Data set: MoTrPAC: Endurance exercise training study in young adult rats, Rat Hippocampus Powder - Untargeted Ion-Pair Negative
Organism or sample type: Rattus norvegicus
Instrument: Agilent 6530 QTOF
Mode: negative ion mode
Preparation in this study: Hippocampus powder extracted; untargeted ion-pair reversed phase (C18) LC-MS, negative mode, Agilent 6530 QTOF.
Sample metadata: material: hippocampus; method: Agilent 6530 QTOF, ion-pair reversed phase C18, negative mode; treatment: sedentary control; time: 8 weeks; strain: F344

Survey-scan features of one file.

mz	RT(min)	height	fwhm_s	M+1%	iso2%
452.083	2.46	2.6e3	30	-	-
572.100	2.46	2.4e3	12	-	-
540.042	2.46	1.8e3	8	-	-
342.988	2.46	1.1e3	7	-	-
630.112	2.46	1.1e3	13	-	-
738.180	2.46	1.0e3	8	-	-
359.003	2.48	4.4e3	16	-	-
360.999	2.48	2.8e3	17	-	-
536.058	2.48	2.4e3	11	-	-
1038.934	2.48	2.0e3	95	-	-
407.069	2.48	1.8e3	16	-	-
628.043	2.48	1.8e3	29	-	-
591.113	2.48	1.7e3	14	-	-
585.105	2.48	1.4e3	11	-	-
429.053	2.48	1.3e3	11	-	-
423.034	2.50	3.5e3	9	-	-
505.035	2.50	2.6e3	14	-	-
523.011	2.50	2.5e3	9	-	-
552.058	2.50	1.9e3	21	-	-
634.060	2.50	1.7e3	12	-	-
115.921	2.50	1.6e3	16	-	-
540.105	2.50	1.1e3	7	-	-
592.077	2.50	1.0e3	5	-	-
630.032	2.50	1.0e3	7	-	-
130.945	2.51	3.6e3	35	-	-
134.047	2.51	2.1e3	12	-	-
516.991	2.51	1.8e3	10	-	-
658.112	2.51	1.3e3	10	-	-
710.040	2.51	1.1e3	15	-	-
620.987	2.51	1.1e3	8	-	-
571.071	2.51	1.1e3	10	-	-
525.007	2.51	1.0e3	9	-	-
587.039	2.53	1.3e3	14	-	-
443.003	2.53	1.2e3	10	-	-
141.017	2.55	1.9e3	14	-	-
616.078	2.55	1.7e3	12	-	-
538.987	2.55	1.7e3	8	-	-
562.986	2.55	1.6e3	16	-	-
416.016	2.55	1.4e3	15	-	-
483.054	2.55	1.3e3	13	-	-
117.929	2.56	2.0e3	20	-	-
531.980	2.56	1.0e3	5	-	-
556.971	2.58	2.5e3	21	-	-
463.012	2.58	2.3e3	21	-	-
720.975	2.58	1.2e3	13	-	-
504.998	2.58	1.0e3	13	-	-
638.973	2.60	2.0e3	17	-	-
658.939	2.60	1.0e3	13	-	-
664.012	2.60	1.0e3	7	-	-
554.971	2.60	9.9e2	11	-	-
480.984	2.61	2.5e3	20	-	-
374.992	2.61	1.8e3	15	-	-
614.923	2.61	1.4e3	14	-	-
732.931	2.61	1.4e3	16	-	-
545.012	2.61	1.3e3	14	-	-
714.960	2.61	1.2e3	16	-	-
1033.991	2.61	1.1e3	16	-	-
532.924	2.61	1.0e3	17	-	-
574.948	2.63	1.8e3	14	-	-
620.996	2.63	1.6e3	18	-	-
456.995	2.63	1.4e3	20	-	-
576.939	2.63	1.4e3	16	-	-
616.922	2.63	1.1e3	25	-	-
580.984	2.63	1.1e3	15	-	-
632.956	2.63	1.1e3	22	-	-
627.014	2.63	1.0e3	9	-	-
558.965	2.65	1.6e3	23	-	-
381.009	2.65	1.5e3	20	-	-
516.956	2.65	1.3e3	17	-	-
734.925	2.65	1.2e3	10	-	-
217.854	2.65	1.1e3	23	-	-
564.982	2.65	9.9e2	14	-	-
398.980	2.66	1.2e3	9	-	-
702.999	2.66	1.1e3	19	-	-
234.976	2.68	1.4e3	17	-	-
478.985	2.68	1.1e3	6	-	-
596.954	2.68	1.0e3	14	-	-
498.981	2.70	1.3e3	18	-	-
217.004	2.71	2.9e3	19	-	-
592.937	2.71	1.1e3	23	-	-
474.968	2.73	2.1e3	22	-	-
982.013	2.73	1.3e3	31	-	-
600.950	2.73	1.1e3	5	-	-
482.980	2.75	1.0e3	24	-	-
216.854	2.81	3.0e3	21	-	-
598.951	3.11	1.2e3	11	-	-
1051.948	3.16	1.8e3	11	-	-
580.986	3.18	1.3e3	21	-	-
638.973	3.19	1.2e3	20	-	-
516.955	3.21	1.5e3	14	-	-
674.941	3.24	9.8e2	21	-	-
474.966	3.26	1.1e3	19	-	-
734.917	3.29	9.8e2	5	-	-
299.008	3.33	1.1e3	14	-	-
658.945	3.33	9.8e2	11	-	-
965.998	3.36	1.0e3	28	-	-
680.960	3.44	9.8e2	31	-	-
1079.942	3.56	1.1e3	35	-	-
500.079	3.58	1.1e3	11	-	-
467.038	3.61	1.0e3	5	-	-
